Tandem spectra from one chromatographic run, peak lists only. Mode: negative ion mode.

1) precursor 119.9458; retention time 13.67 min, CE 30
M/Z | intensity
55.7316 | 5.4
60.3042 | 6.7
61.9871 | 100.0
86.7431 | 5.7
96.9140 | 5.4
106.4585 | 5.4

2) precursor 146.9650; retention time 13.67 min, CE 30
M/Z | intensity
61.9870 | 100.0

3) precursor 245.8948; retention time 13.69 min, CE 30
M/Z | intensity
61.9870 | 100.0
199.9013 | 38.6
214.8761 | 6.8
245.8950 | 42.6

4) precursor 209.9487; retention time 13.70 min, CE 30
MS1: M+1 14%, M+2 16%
M/Z | intensity
61.9870 | 100.0
209.9487 | 80.4

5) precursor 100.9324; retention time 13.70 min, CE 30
M/Z | intensity
59.0128 | 13.5
71.0125 | 9.3
73.0282 | 26.7
100.9323 | 100.0

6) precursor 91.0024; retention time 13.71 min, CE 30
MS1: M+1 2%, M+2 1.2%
M/Z | intensity
50.6220 | 95.1
57.5184 | 100.0
61.9654 | 99.2
74.8334 | 96.7

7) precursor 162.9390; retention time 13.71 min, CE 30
M/Z | intensity
61.9870 | 100.0

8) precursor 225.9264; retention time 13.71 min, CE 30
M/Z | intensity
61.9870 | 100.0
225.9263 | 57.7

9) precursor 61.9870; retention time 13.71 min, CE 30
M/Z | intensity
61.9870 | 100.0

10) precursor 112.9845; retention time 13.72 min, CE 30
M/Z | intensity
50.9324 | 76.3
58.0783 | 67.2
68.9372 | 67.6
68.9947 | 100.0

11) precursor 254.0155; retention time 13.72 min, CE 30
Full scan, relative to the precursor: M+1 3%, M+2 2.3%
M/Z | intensity
61.9870 | 100.0
217.8490 | 6.0

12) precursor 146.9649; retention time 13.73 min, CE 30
M/Z | intensity
61.9870 | 100.0

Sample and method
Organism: Arabidopsis thaliana
Instrument: Thermo Q Exactive HF hybrid Orbitrap
Sample: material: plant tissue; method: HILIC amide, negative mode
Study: Arabidopsis Nit1 knockout metabolomics
Accession: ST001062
